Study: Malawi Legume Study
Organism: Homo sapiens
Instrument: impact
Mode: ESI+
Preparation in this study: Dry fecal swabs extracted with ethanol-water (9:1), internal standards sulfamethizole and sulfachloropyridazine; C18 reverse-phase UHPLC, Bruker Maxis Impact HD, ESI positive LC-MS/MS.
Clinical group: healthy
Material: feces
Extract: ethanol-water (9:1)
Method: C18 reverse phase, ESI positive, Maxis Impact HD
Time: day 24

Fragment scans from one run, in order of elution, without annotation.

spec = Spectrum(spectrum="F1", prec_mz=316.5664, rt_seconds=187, mz=[97.1037, 105.0349, 118.0905, 124.9910, 139.0085, 145.0289, 149.0585, 150.0611, 153.0160, 158.1193, 160.1293, 161.0149, 163.0373, 168.8632, 177.0772, 207.0473, 213.0062, 245.1272, 255.0172, 262.9785, 268.0468, 273.0330, 283.1473, 287.0428, 296.0586, 301.1563, 302.1079, 314.1229], relInt=[1118, 945, 745, 544, 688, 1948, 6763, 859, 573, 602, 573, 544, 10000, 717, 516, 630, 573, 544, 2808, 745, 859, 2292, 573, 2693, 1261, 831, 573, 688])

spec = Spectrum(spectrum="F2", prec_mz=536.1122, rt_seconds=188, mz=[123.0413, 137.0601, 143.0748, 145.0263, 163.0382, 164.0443, 165.0529, 179.0700, 195.1118, 197.0425, 209.0121, 215.0549, 221.1566, 245.0651, 255.0195, 273.0317, 288.0112, 337.0916, 359.0685, 360.0766, 362.9760, 377.0877, 402.9220, 403.1377, 418.9545, 424.9654, 483.0898, 517.1803], relInt=[1637, 3091, 1309, 1564, 10000, 1527, 3418, 5601, 1055, 1345, 1091, 1091, 1018, 1091, 1672, 1091, 1309, 1091, 1345, 2473, 1091, 5127, 1018, 1455, 1127, 1018, 1418, 3491])

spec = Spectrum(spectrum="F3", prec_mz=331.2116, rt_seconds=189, mz=[86.1038, 98.0621, 135.0447, 146.0374, 149.0601, 151.9848, 155.9845, 163.0397, 171.0175, 179.0611, 188.0147, 237.0015, 239.2386, 241.0733, 244.8971, 245.1095, 249.0940, 261.1014, 273.0368, 279.0337, 283.8322, 285.0450, 301.1294, 303.0053, 309.1113, 314.1783, 329.1936, 331.2113], relInt=[627, 792, 891, 693, 3894, 726, 759, 891, 924, 891, 858, 759, 858, 594, 627, 891, 957, 891, 693, 759, 1815, 792, 858, 858, 759, 594, 1420, 10000])

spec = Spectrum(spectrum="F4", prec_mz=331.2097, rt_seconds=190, mz=[91.0545, 145.1040, 149.0589, 150.0606, 153.0136, 160.0994, 163.0429, 170.8944, 177.0090, 183.0333, 194.1505, 199.1795, 220.8783, 234.9895, 239.0288, 259.0528, 281.9936, 288.0609, 303.0883, 331.2079], relInt=[417, 637, 989, 352, 439, 769, 1406, 527, 417, 461, 483, 483, 374, 549, 593, 615, 527, 681, 417, 10000])

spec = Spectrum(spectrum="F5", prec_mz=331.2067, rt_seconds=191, mz=[107.0833, 149.0633, 166.9600, 167.0240, 200.0698, 210.1206, 210.9400, 220.9821, 237.0178, 246.9122, 247.0519, 257.0918, 275.0657, 276.0535, 289.9288, 299.0552, 301.1122, 303.1892, 314.3654, 329.1878, 331.2084], relInt=[605, 1787, 461, 576, 461, 778, 663, 547, 864, 547, 807, 1124, 576, 547, 750, 836, 490, 490, 461, 750, 10000])

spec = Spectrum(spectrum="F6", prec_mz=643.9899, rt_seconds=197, mz=[136.0402, 149.0163, 150.9893, 162.0600, 165.0615, 182.1225, 299.0406, 321.6821, 327.0496, 339.1458, 372.9258, 376.0782, 391.0999, 418.1475, 426.9122, 453.1153, 479.5114, 498.8924, 536.9254, 562.5756, 572.1886, 574.0984, 585.9946, 596.6589, 623.0342, 634.7637, 641.7527, 642.3615], relInt=[5760, 4407, 4574, 4574, 4744, 4744, 4574, 4066, 5423, 6101, 6101, 6438, 6101, 4066, 4066, 4407, 6101, 4237, 5593, 5085, 4407, 4237, 4574, 4237, 4407, 10000, 4574, 4407])

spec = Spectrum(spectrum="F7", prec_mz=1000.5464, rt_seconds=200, mz=[136.0750, 159.0722, 162.0476, 212.1264, 253.1965, 302.0832, 407.0421, 425.3831, 464.2459, 530.8840, 537.0181, 543.1268, 601.9935, 606.9767, 610.5262, 632.8506, 646.3315, 650.8227, 681.1061, 722.9261, 812.0807, 824.6303, 858.6054, 881.4584, 890.5259, 915.7808, 998.1804, 1000.5507], relInt=[484, 422, 438, 594, 906, 562, 531, 469, 719, 438, 500, 422, 484, 562, 438, 469, 438, 500, 578, 422, 500, 500, 469, 438, 531, 531, 422, 10000])

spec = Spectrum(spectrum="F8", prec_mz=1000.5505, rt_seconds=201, mz=[147.0546, 147.1212, 350.8582, 374.0515, 414.3393, 478.0075, 505.0043, 506.5775, 538.8236, 560.1473, 569.6001, 600.5037, 618.9520, 626.5212, 646.7247, 650.4371, 693.3405, 756.0798, 758.8896, 827.5298, 837.1873, 884.3800, 885.0152, 886.8687, 982.5427, 983.5552, 984.5281, 1000.5499], relInt=[203, 182, 189, 231, 280, 217, 189, 259, 203, 196, 210, 203, 259, 203, 196, 224, 182, 189, 182, 203, 196, 343, 238, 203, 490, 224, 189, 10000])

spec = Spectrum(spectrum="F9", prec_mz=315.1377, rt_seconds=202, mz=[84.9576, 105.0354, 143.0120, 149.0607, 150.0471, 150.0656, 165.1177, 197.9696, 203.1444, 219.9518, 226.1066, 227.1147, 231.1383, 241.1365, 251.0208, 253.0837, 255.1198, 261.0323, 264.0615, 272.1133, 273.0370, 283.0843, 283.1480, 287.1364, 288.0983, 296.1685, 297.1143, 313.1231], relInt=[679, 2174, 544, 10000, 625, 598, 489, 679, 489, 679, 489, 1385, 544, 571, 842, 652, 951, 788, 652, 707, 707, 516, 544, 707, 516, 625, 1114, 625])

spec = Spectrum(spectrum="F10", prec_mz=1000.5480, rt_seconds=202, mz=[144.1427, 163.0650, 176.0165, 183.0707, 253.1903, 263.0936, 330.0195, 332.0266, 348.9814, 413.9965, 510.1972, 622.0413, 627.0995, 687.1946, 759.0612, 782.0740, 813.0248, 816.5840, 844.9135, 871.9367, 895.2271, 919.8674, 925.6459, 940.2458, 965.4573, 982.5228, 983.5713, 1000.5468], relInt=[262, 290, 300, 300, 374, 262, 290, 281, 253, 253, 337, 300, 281, 309, 272, 281, 281, 281, 300, 328, 337, 272, 290, 309, 281, 637, 543, 10000])

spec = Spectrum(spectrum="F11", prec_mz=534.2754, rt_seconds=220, mz=[86.1006, 131.8762, 235.2660, 254.2101, 291.0486, 297.1373, 298.1120, 388.1214, 390.6989, 391.1150, 393.2199, 411.2213, 412.2821, 415.2837, 429.2334, 430.2286, 435.9050, 447.2417, 448.2414, 465.2493, 483.2622, 484.2644, 501.2715, 510.8216, 511.1627, 511.2593, 512.2542, 529.2650], relInt=[1160, 741, 889, 741, 914, 1309, 864, 790, 914, 765, 1037, 2544, 790, 889, 6543, 1704, 765, 5532, 988, 5039, 5879, 1357, 889, 765, 839, 10000, 4592, 914])

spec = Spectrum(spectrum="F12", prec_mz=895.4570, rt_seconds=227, mz=[96.9962, 165.0455, 255.2137, 259.1569, 265.1051, 355.2620, 356.2683, 373.2719, 374.2612, 374.2990, 375.2851, 391.2794, 429.7186, 435.0164, 491.3636, 501.5391, 535.2976, 553.7056, 554.2458, 555.1582, 571.3447, 599.5858, 621.9879, 669.5914, 744.2190, 775.5233, 794.4736, 816.1646], relInt=[1071, 833, 833, 982, 833, 7471, 1428, 10000, 1339, 863, 923, 1875, 833, 863, 1279, 1071, 863, 863, 1012, 1012, 2291, 1012, 893, 1220, 893, 893, 863, 952])

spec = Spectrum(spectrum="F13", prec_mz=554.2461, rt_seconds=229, mz=[121.9960, 137.0790, 183.0271, 222.9855, 269.2209, 285.1108, 289.1171, 339.1338, 363.0717, 374.0806, 393.0505, 397.2300, 426.4976, 435.7042, 441.2157, 467.2066, 467.8763, 481.4323, 491.5639, 500.2176, 501.2230, 504.9071, 515.2896, 518.2275, 536.2370, 537.2368, 551.7704, 554.2422], relInt=[595, 727, 771, 793, 617, 661, 595, 595, 595, 595, 793, 661, 991, 595, 639, 1300, 661, 617, 617, 969, 837, 639, 661, 1344, 1652, 925, 881, 10000])

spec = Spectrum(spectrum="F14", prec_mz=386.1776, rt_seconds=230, mz=[85.0296, 91.0405, 98.9755, 105.0377, 147.1154, 158.9932, 209.1370, 210.1159, 219.0173, 247.1655, 261.0399, 262.9200, 263.9604, 267.0395, 279.0375, 285.1209, 297.0353, 309.0424, 314.1187, 321.0566, 321.9794, 327.1833, 341.1261, 355.2631, 361.1204, 368.6703, 377.1736, 386.1796], relInt=[1071, 797, 769, 934, 1292, 1483, 1099, 851, 1511, 1181, 1566, 1208, 797, 824, 4944, 906, 1318, 1181, 961, 3186, 934, 1263, 1292, 2032, 769, 1318, 1538, 10000])

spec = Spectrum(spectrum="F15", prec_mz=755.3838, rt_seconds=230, mz=[120.0812, 159.0758, 200.1448, 244.1247, 251.1248, 276.1480, 311.1946, 363.9257, 416.3225, 421.9020, 473.2206, 483.2527, 512.3143, 526.3021, 552.6375, 583.2450, 584.2599, 592.5001, 611.1832, 618.1014, 638.5073, 640.2766, 646.7753, 651.1678, 716.4156, 752.3713, 753.3047, 755.3794], relInt=[620, 640, 558, 1901, 579, 579, 558, 620, 620, 599, 661, 826, 558, 579, 599, 661, 950, 682, 703, 537, 661, 723, 744, 558, 661, 1384, 558, 10000])

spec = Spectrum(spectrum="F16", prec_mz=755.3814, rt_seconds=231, mz=[163.0359, 177.0502, 204.1238, 238.9436, 246.0968, 281.1481, 298.0439, 318.9319, 355.2567, 399.3734, 444.1675, 458.6626, 485.9777, 520.1774, 526.3110, 541.6399, 575.6309, 578.7493, 635.6274, 657.9213, 661.6640, 680.3785, 685.2090, 687.2667, 732.3369, 739.1219, 753.7219, 755.3904], relInt=[1003, 969, 969, 934, 1003, 934, 1003, 1003, 2561, 934, 1142, 969, 934, 1003, 1315, 1418, 969, 1038, 1281, 1592, 1107, 1211, 1072, 1281, 1142, 1142, 934, 10000])

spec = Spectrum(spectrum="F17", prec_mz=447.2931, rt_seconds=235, mz=[86.0947, 111.0434, 177.0542, 181.1023, 197.0800, 202.7628, 279.1764, 287.8857, 288.9877, 292.9212, 300.9945, 309.9951, 330.1709, 335.4024, 355.2686, 356.2698, 357.1545, 361.1248, 369.8192, 386.2020, 405.0291, 407.7632, 411.2360, 424.9909, 427.0675, 429.2407, 445.2829, 447.2915], relInt=[662, 714, 1403, 635, 688, 767, 688, 688, 714, 741, 793, 952, 688, 793, 900, 1031, 662, 767, 767, 847, 662, 900, 952, 662, 767, 1296, 926, 10000])

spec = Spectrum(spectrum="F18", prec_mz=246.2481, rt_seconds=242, mz=[106.0861, 122.1114, 127.9772, 132.9591, 135.1047, 158.9821, 170.0731, 176.0444, 189.0414, 221.0663, 244.0500], relInt=[8181, 8484, 8181, 9697, 6064, 5761, 10000, 9090, 8484, 6367, 5152])

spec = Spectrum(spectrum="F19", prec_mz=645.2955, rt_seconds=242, mz=[172.0433, 223.0938, 236.1549, 246.1253, 247.0843, 264.1242, 285.1194, 297.1275, 305.0795, 325.1194, 392.0584, 416.3172, 430.2208, 434.8717, 448.8213, 460.1844, 474.1540, 479.0347, 504.0752, 512.9491, 522.2227, 564.8309, 594.4701, 611.5757, 613.2528, 615.2668, 623.0197, 640.8102], relInt=[5837, 6460, 6670, 5837, 5628, 5837, 10000, 8963, 5628, 6670, 6251, 7502, 7921, 7502, 10000, 6879, 9590, 5837, 7088, 8963, 7502, 7293, 7088, 6251, 7088, 8753, 7502, 5837])

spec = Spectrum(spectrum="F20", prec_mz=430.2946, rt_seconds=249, mz=[133.0989, 135.1158, 158.0838, 173.1375, 198.1487, 199.0307, 227.1401, 227.1849, 229.1585, 230.2033, 237.8492, 243.1698, 245.1342, 253.1983, 262.2177, 279.2039, 281.1969, 291.1954, 293.3645, 295.2107, 319.2402, 337.2596, 338.2645, 385.4546, 412.2116, 412.2848, 413.2883, 430.2904], relInt=[709, 969, 1300, 1064, 638, 662, 1300, 1158, 1064, 1040, 709, 969, 709, 804, 780, 685, 709, 685, 709, 1040, 2411, 4800, 1111, 780, 969, 10000, 3569, 5791])

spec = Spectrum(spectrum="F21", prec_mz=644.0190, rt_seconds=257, mz=[149.0604, 153.0164, 177.0608, 225.1573, 231.0271, 252.0969, 257.1739, 293.2444, 293.2977, 295.8830, 313.0441, 364.0020, 373.0719, 373.9752, 376.1298, 383.1570, 437.2719, 451.1550, 501.1805, 505.7334, 553.7157, 570.9710, 583.1199, 603.5197, 623.0269, 638.6639, 641.6074, 644.0095], relInt=[695, 668, 668, 749, 775, 1177, 802, 963, 856, 668, 749, 749, 1150, 909, 883, 722, 749, 668, 1337, 829, 722, 749, 802, 963, 695, 802, 989, 10000])

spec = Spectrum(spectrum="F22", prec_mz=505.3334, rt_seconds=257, mz=[184.9241, 215.0213, 215.1081, 243.1692, 263.9349, 273.0472, 293.0020, 295.0875, 308.1291, 310.9523, 313.2767, 329.0808, 335.1562, 338.1273, 376.8569, 386.0087, 386.2102, 412.3238, 429.2852, 439.1111, 448.1072, 457.1181, 460.0237, 460.9513, 474.0295, 483.9998, 492.8462, 505.3397], relInt=[429, 493, 515, 429, 687, 493, 429, 966, 493, 451, 451, 580, 536, 429, 515, 493, 751, 472, 665, 536, 515, 472, 451, 536, 451, 580, 493, 10000])

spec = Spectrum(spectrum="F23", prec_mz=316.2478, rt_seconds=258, mz=[85.0279, 105.0354, 145.0208, 149.0616, 164.0826, 189.0370, 201.0029, 203.1361, 204.8863, 213.0981, 215.0562, 216.9967, 225.0264, 231.0948, 241.9725, 246.0801, 255.1505, 257.1683, 258.8962, 262.0060, 283.8885, 283.9821, 286.1418, 292.9583, 308.9384, 316.2449], relInt=[2646, 1142, 557, 10000, 501, 641, 585, 557, 696, 613, 501, 1003, 947, 446, 724, 557, 919, 919, 696, 446, 613, 807, 474, 1170, 446, 5518])

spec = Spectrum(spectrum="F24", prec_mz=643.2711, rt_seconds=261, mz=[136.9205, 177.0555, 205.0807, 236.0037, 263.0667, 271.0933, 271.1511, 314.0865, 318.9121, 323.1066, 357.1452, 390.9017, 399.1591, 408.6745, 446.1771, 458.1743, 506.0938, 525.1716, 581.3760, 586.3718, 590.1710, 611.2520, 612.2458, 612.2829, 616.5826, 641.0050, 641.2275, 643.2803], relInt=[3071, 2632, 2983, 2720, 2808, 2632, 2544, 2808, 2720, 7017, 5176, 2896, 2983, 2720, 4473, 4036, 2632, 2720, 3596, 2808, 3596, 6489, 2896, 2983, 3245, 4912, 3157, 10000])

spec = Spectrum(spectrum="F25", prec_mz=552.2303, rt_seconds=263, mz=[86.0898, 121.1022, 142.9476, 147.0484, 154.9239, 250.9551, 302.0926, 303.2524, 309.1524, 360.6859, 375.0490, 377.1779, 395.2180, 413.2360, 414.2403, 415.1755, 415.2410, 431.2441, 461.7594, 490.9299, 493.1973, 511.2015, 529.2146, 530.2314, 532.2413, 537.9896, 539.1217, 549.3357], relInt=[806, 711, 782, 900, 711, 806, 877, 735, 687, 711, 735, 782, 2180, 6230, 1422, 1256, 687, 2583, 758, 735, 3010, 2866, 10000, 2961, 924, 687, 1161, 1090])

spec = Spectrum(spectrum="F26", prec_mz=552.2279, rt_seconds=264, mz=[140.0782, 163.1471, 190.9502, 305.1504, 307.0315, 314.1516, 324.1586, 395.2220, 403.9955, 410.0912, 413.2387, 414.2564, 415.2320, 418.8798, 431.2440, 453.5484, 468.2207, 493.1375, 493.1823, 494.1956, 511.1695, 511.2066, 529.2177, 530.2284, 531.2107, 547.2023, 547.2325, 550.2460], relInt=[909, 1846, 1185, 1212, 992, 937, 909, 2341, 964, 992, 4050, 1763, 937, 1019, 2673, 1019, 1047, 1460, 1708, 1130, 2231, 4270, 10000, 2396, 1929, 1019, 1130, 1185])

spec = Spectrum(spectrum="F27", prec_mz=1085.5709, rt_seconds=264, mz=[145.0109, 146.0611, 171.1445, 195.0648, 213.1093, 214.1132, 215.1165, 215.1445, 231.1216, 231.7728, 232.1216, 237.2143, 244.1322, 299.1435, 338.1880, 352.9567, 377.1867, 393.1741, 477.0732, 517.0054, 529.2722, 658.3911, 719.5923, 760.0547, 772.1683, 788.7783, 883.3598, 896.1235], relInt=[881, 847, 916, 1152, 6138, 1627, 949, 847, 10000, 1017, 1085, 916, 949, 1017, 1085, 916, 3933, 1322, 847, 1017, 1187, 949, 949, 1119, 1017, 881, 1051, 983])

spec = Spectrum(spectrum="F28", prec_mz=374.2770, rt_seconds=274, mz=[119.0862, 131.0861, 133.1011, 145.1013, 147.1163, 157.1003, 159.1161, 161.1326, 171.1176, 173.1327, 183.1157, 185.1329, 197.1323, 199.1484, 209.1301, 213.1636, 227.1433, 227.1790, 239.1780, 245.1530, 254.2029, 255.2072, 273.1845, 337.2518, 355.2627, 356.2668, 357.2694, 374.2748], relInt=[238, 320, 287, 806, 294, 451, 522, 239, 304, 343, 236, 446, 264, 559, 238, 667, 281, 627, 943, 803, 600, 394, 397, 587, 10000, 3020, 319, 959])

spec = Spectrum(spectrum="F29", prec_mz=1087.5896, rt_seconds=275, mz=[111.0431, 129.0509, 140.0690, 147.0654, 163.0401, 169.0891, 169.1022, 209.0770, 213.1127, 214.1180, 231.1222, 232.1308, 236.1239, 239.0943, 255.2359, 257.1024, 275.1169, 293.1226, 377.1807, 391.1102, 485.3495, 505.2293, 604.9417, 620.6934, 649.2884, 702.0558, 753.8978, 1020.8928], relInt=[635, 768, 443, 768, 443, 502, 532, 443, 5688, 502, 10000, 812, 443, 931, 1521, 650, 547, 886, 2422, 532, 665, 886, 502, 547, 517, 487, 502, 561])

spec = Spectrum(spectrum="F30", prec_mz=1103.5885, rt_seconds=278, mz=[139.0405, 139.1120, 147.0648, 213.1141, 214.1142, 231.1222, 232.1202, 245.1275, 246.1412, 257.1011, 341.1579, 377.1824, 393.1685, 539.2228, 612.3062, 627.4232, 649.2735, 649.3289, 679.5733, 711.3459, 818.4774, 862.4692, 919.9836, 945.7703, 953.1749, 1024.2260, 1041.7937, 1046.5742], relInt=[997, 1184, 934, 6260, 934, 10000, 997, 1059, 1401, 4456, 1464, 1184, 1028, 903, 1433, 903, 1246, 1339, 903, 934, 997, 934, 966, 934, 1028, 934, 934, 1371])

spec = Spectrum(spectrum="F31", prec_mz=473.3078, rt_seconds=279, mz=[98.0201, 123.0815, 173.1220, 187.1532, 200.0281, 201.1684, 213.9708, 230.0436, 302.0739, 302.1289, 311.8021, 327.2968, 355.7191, 381.3059, 388.0881, 393.9905, 414.3004, 415.2559, 415.2848, 426.2759, 427.0654, 432.0146, 435.2950, 454.2950, 454.7007, 455.2953, 471.7181, 473.3043], relInt=[546, 567, 764, 830, 546, 567, 524, 546, 633, 698, 524, 524, 720, 524, 1004, 589, 698, 611, 524, 698, 589, 589, 698, 851, 1048, 742, 677, 10000])

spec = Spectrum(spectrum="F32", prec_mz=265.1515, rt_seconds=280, mz=[95.0883, 107.9623, 118.9193, 119.0852, 123.1184, 137.1307, 145.0808, 172.0735, 197.1342, 199.1091, 208.1249, 224.1271, 229.7770, 243.1380, 245.1364, 246.1602, 249.1180, 250.9417, 254.1454, 255.1211, 256.1447, 257.1501, 262.7931, 263.1199, 263.1474], relInt=[1453, 1396, 1509, 2905, 1509, 2179, 1396, 2402, 1620, 1732, 4302, 2067, 2290, 2123, 6592, 1340, 1396, 1509, 10000, 1564, 1453, 2515, 2290, 1956, 1843])

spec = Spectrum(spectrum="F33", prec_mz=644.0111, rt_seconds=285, mz=[135.0102, 185.9549, 239.0843, 248.0230, 269.0759, 280.1045, 336.2286, 351.2170, 352.1765, 353.0291, 403.0338, 428.2150, 437.2751, 446.4359, 449.2947, 452.9329, 466.5387, 474.1276, 488.1722, 528.3885, 553.2043, 609.4595, 612.9507, 623.0513, 623.1047, 641.2997, 641.7801, 644.0120], relInt=[735, 711, 758, 616, 806, 592, 663, 640, 569, 735, 735, 616, 877, 687, 1042, 758, 711, 806, 711, 877, 640, 663, 640, 569, 782, 1090, 592, 10000])

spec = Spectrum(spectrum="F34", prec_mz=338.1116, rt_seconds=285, mz=[109.0692, 148.8982, 149.0606, 175.1113, 177.0007, 210.9463, 219.1463, 220.9643, 245.1186, 259.0796, 261.0791, 265.0978, 271.0959, 277.1209, 284.1261, 289.0719, 328.1907, 331.0045, 331.2073], relInt=[10000, 8384, 6771, 5159, 5159, 7742, 6126, 6126, 10000, 9675, 8059, 8384, 6450, 6771, 5483, 5805, 7417, 6450, 7093])

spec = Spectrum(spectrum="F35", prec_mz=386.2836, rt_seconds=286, mz=[95.0855, 109.0990, 127.0050, 136.9659, 155.0789, 184.1728, 188.0898, 205.9324, 207.0279, 212.9393, 232.8972, 236.8725, 246.9207, 252.1871, 263.0001, 283.9652, 305.1618, 309.1988, 311.2807, 323.9280, 332.2340, 336.9150, 348.9973, 353.2448, 355.9514, 357.0370, 361.0227, 363.2432], relInt=[5688, 9215, 4312, 6663, 4117, 4312, 4510, 5883, 6468, 4705, 4705, 5688, 4312, 4510, 5488, 5098, 4117, 5098, 4117, 5883, 5293, 5883, 5098, 7254, 4902, 6663, 10000, 6273])

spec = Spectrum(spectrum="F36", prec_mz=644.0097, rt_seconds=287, mz=[136.0067, 153.0192, 174.9934, 182.0392, 197.1091, 197.1493, 225.0122, 241.0128, 260.9727, 294.9461, 314.1398, 343.1031, 376.0712, 378.9149, 381.0302, 435.1747, 450.4953, 481.0921, 499.9988, 502.9923, 531.0854, 539.0751, 542.2627, 636.1282, 640.8773, 641.3624, 641.5170, 644.0133], relInt=[660, 787, 660, 762, 888, 787, 787, 1066, 914, 888, 762, 660, 660, 685, 685, 812, 710, 837, 685, 660, 685, 812, 685, 762, 1117, 863, 812, 10000])

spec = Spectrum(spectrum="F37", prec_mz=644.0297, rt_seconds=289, mz=[115.9586, 136.9215, 152.8941, 158.9083, 166.0936, 241.0384, 291.0335, 297.1480, 326.1836, 332.9270, 340.2126, 372.0533, 377.0338, 410.1048, 448.7914, 484.8634, 511.7057, 514.9599, 543.6639, 557.0302, 582.0239, 590.2858, 593.3981, 597.0342, 601.9841, 620.5585, 629.3187, 630.4291], relInt=[5217, 6090, 7828, 7828, 5652, 6090, 5434, 5217, 5434, 7176, 6308, 6308, 5652, 5869, 5652, 5217, 6090, 5869, 9566, 6525, 10000, 5217, 7394, 5652, 7176, 5652, 5869, 6090])

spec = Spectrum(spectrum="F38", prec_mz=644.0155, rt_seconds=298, mz=[166.1729, 212.1265, 230.8986, 254.9238, 266.1208, 296.9906, 344.7942, 355.1080, 365.4014, 374.4600, 414.8374, 420.9414, 430.0021, 441.9473, 445.0822, 522.8766, 524.8955, 527.0120, 544.7443, 545.2636, 557.1960, 576.0975, 576.7084, 601.5038, 621.2299, 622.0288, 640.8662, 644.0119], relInt=[807, 994, 839, 870, 994, 745, 901, 745, 901, 1398, 1025, 963, 870, 870, 963, 807, 1460, 839, 870, 1025, 776, 839, 963, 839, 776, 807, 776, 10000])

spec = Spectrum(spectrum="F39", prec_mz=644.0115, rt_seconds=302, mz=[210.0959, 212.8665, 226.9561, 233.0023, 240.2419, 293.1251, 309.0122, 317.9977, 318.8612, 387.0589, 398.3188, 410.0109, 415.6613, 434.0382, 483.2453, 495.2464, 501.2190, 543.8307, 554.7950, 566.9788, 585.0224, 596.1267, 598.0179, 600.0165, 614.9553, 615.9620, 629.8793, 644.0087], relInt=[808, 775, 842, 1010, 842, 977, 1111, 943, 875, 775, 842, 842, 1145, 909, 943, 775, 909, 842, 1010, 775, 943, 808, 875, 741, 1010, 741, 875, 10000])

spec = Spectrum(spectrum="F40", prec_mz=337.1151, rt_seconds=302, mz=[132.0749, 146.9968, 149.0117, 171.0132, 173.1765, 181.0096, 183.1418, 199.0426, 219.0171, 234.8294, 270.9515, 277.9775, 286.8721, 288.1436, 290.9032, 312.8904, 313.2070, 315.1516, 316.6590, 317.1678, 320.1612, 321.3648, 324.9735, 328.1136, 328.9108, 335.2145], relInt=[4192, 2903, 3547, 4516, 4032, 2581, 3226, 3871, 2742, 3387, 3063, 4516, 4355, 3387, 10000, 4516, 6453, 4032, 3063, 3547, 3063, 4516, 2742, 2903, 2903, 6937])

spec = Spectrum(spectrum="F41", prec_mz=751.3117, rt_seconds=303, mz=[98.9865, 103.9812, 140.0655, 156.9835, 178.0407, 305.0893, 312.1119, 315.0807, 337.0871, 354.2077, 358.0340, 395.0667, 437.1299, 437.1950, 438.2009, 440.2146, 469.6962, 483.1466, 536.6930, 547.2880, 547.6155, 590.1309, 674.4172, 682.3738, 687.0960, 695.0023, 714.6555, 726.3203], relInt=[531, 531, 476, 531, 531, 549, 513, 458, 476, 531, 531, 494, 1208, 10000, 1831, 494, 439, 439, 476, 531, 513, 458, 439, 513, 751, 586, 513, 732])

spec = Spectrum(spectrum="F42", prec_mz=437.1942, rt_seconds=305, mz=[97.9915, 127.1136, 136.0102, 145.0662, 146.0583, 150.0906, 205.1080, 206.8803, 211.0852, 226.1905, 285.2442, 292.9133, 315.1724, 316.0029, 316.9921, 340.1261, 356.8935, 357.0093, 366.8647, 367.9042, 375.8838, 383.0221, 392.9297, 395.0132, 413.0999, 422.1651, 435.0341, 437.1929], relInt=[726, 522, 544, 726, 544, 453, 793, 476, 522, 590, 567, 590, 635, 590, 567, 681, 590, 635, 544, 590, 476, 476, 590, 476, 544, 476, 816, 10000])

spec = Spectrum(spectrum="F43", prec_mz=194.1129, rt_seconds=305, mz=[107.0791, 121.0263, 135.0403, 167.0708, 170.9726], relInt=[6001, 4801, 10000, 7802, 8400])

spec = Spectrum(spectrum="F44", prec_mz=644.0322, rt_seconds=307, mz=[186.0123, 189.1125, 225.0288, 252.9118, 258.9848, 274.8083, 281.2221, 299.8572, 301.1362, 302.0750, 315.0513, 328.1152, 332.8599, 381.0254, 398.7290, 405.1357, 431.1047, 506.0670, 546.4077, 552.8975, 571.3332, 571.8072, 572.0860, 573.9394, 598.0311, 599.2909, 622.3658, 642.3659], relInt=[4905, 4526, 5283, 5470, 5661, 5283, 4526, 6414, 7171, 5470, 10000, 5092, 4905, 4717, 8112, 4717, 4717, 5283, 5849, 5470, 5283, 4717, 6414, 6793, 5092, 9618, 4905, 4717])

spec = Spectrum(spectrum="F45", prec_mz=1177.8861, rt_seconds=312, mz=[149.1332, 175.1471, 181.1209, 189.1648, 195.1367, 201.1638, 215.1798, 221.1537, 229.1981, 243.2117, 247.1676, 275.2001, 339.2682, 357.2074, 357.2791, 358.2831, 359.2888, 375.2886, 376.2967, 749.5715, 750.5687, 767.5762, 785.5958, 786.6000, 787.6000], relInt=[103, 150, 128, 128, 200, 173, 200, 113, 124, 135, 121, 226, 470, 115, 10000, 2368, 300, 804, 288, 169, 101, 129, 3074, 1478, 366])

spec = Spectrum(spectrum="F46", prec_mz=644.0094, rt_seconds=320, mz=[125.0558, 132.9667, 143.0911, 165.0927, 197.1627, 231.0955, 267.1591, 313.2091, 317.0161, 317.0710, 317.1042, 327.2193, 371.9640, 378.8904, 403.3770, 440.6969, 505.1497, 533.0726, 540.9802, 543.1038, 569.6848, 573.9353, 613.2595, 616.0086, 640.9440, 641.3646, 642.3657, 644.0063], relInt=[839, 871, 742, 2000, 806, 839, 742, 1548, 742, 742, 871, 677, 742, 806, 871, 1226, 1064, 1032, 710, 968, 742, 710, 903, 806, 806, 1451, 742, 10000])

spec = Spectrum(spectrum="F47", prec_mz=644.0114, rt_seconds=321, mz=[165.0903, 175.1412, 243.0795, 267.9126, 282.2859, 317.0983, 361.0132, 380.2910, 410.1291, 436.0110, 445.6727, 458.0392, 472.0280, 486.7576, 499.0385, 504.2448, 511.3831, 517.1764, 525.3380, 545.2556, 566.9144, 598.9624, 599.1310, 602.4637, 612.0118, 641.3735, 642.0712, 644.0170], relInt=[1378, 968, 704, 733, 792, 762, 704, 821, 850, 821, 733, 880, 704, 792, 762, 968, 762, 850, 880, 997, 762, 704, 792, 909, 821, 997, 968, 10000])

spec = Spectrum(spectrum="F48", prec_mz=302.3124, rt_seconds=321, mz=[140.9601, 151.1118, 175.1509, 197.0102, 210.9478, 212.9304, 217.1953, 220.2123, 251.0609, 255.1801, 255.2371, 260.0987, 262.1141, 263.0808, 265.9832, 274.8924, 282.0956], relInt=[6179, 7354, 8825, 7058, 5883, 10000, 6474, 8240, 8240, 5000, 6766, 8240, 7058, 4708, 7058, 5591, 8825])

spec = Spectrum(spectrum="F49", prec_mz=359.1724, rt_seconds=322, mz=[117.0957, 123.0142, 123.1074, 156.0358, 158.0962, 172.9581, 186.9212, 200.9786, 203.0187, 222.9146, 237.0560, 241.1577, 252.1754, 278.1511, 279.1503, 288.9211, 293.0489, 297.1005, 298.3304, 305.2526, 311.0710, 322.0942, 331.8809, 337.2680, 339.2413, 341.2376, 357.2712, 359.1695], relInt=[546, 699, 590, 3384, 502, 502, 524, 502, 502, 786, 1157, 480, 721, 786, 1026, 633, 568, 655, 502, 546, 590, 568, 677, 1026, 524, 677, 1506, 10000])

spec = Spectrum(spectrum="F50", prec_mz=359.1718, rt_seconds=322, mz=[95.0522, 95.0873, 109.0295, 126.0883, 137.1206, 145.0994, 147.0016, 152.0133, 156.0373, 179.0414, 219.1037, 244.9980, 265.0025, 272.9610, 278.1597, 288.9232, 297.0888, 312.1218, 321.2516, 336.6707, 338.1303, 342.2738, 343.2782, 344.9553, 349.1627, 357.2113, 357.2817, 359.1721], relInt=[862, 764, 788, 739, 566, 714, 788, 862, 1478, 837, 566, 714, 566, 640, 1256, 1256, 887, 640, 616, 764, 665, 813, 591, 566, 640, 665, 1108, 10000])

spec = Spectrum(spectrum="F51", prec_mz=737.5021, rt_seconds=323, mz=[131.0008, 150.0590, 225.0855, 230.9444, 234.9433, 242.1285, 307.1331, 359.1744, 373.1349, 381.8682, 403.0560, 454.1468, 524.2513, 531.0186, 589.5839, 597.2114, 612.4202, 628.6810, 644.0174, 646.0139, 654.0397, 658.1356, 660.9751, 708.2027, 723.5593, 735.0775, 735.3134, 737.5109], relInt=[667, 757, 848, 667, 788, 909, 1061, 1061, 697, 939, 909, 818, 1030, 848, 728, 728, 1364, 818, 757, 757, 1030, 788, 939, 970, 757, 818, 1152, 10000])
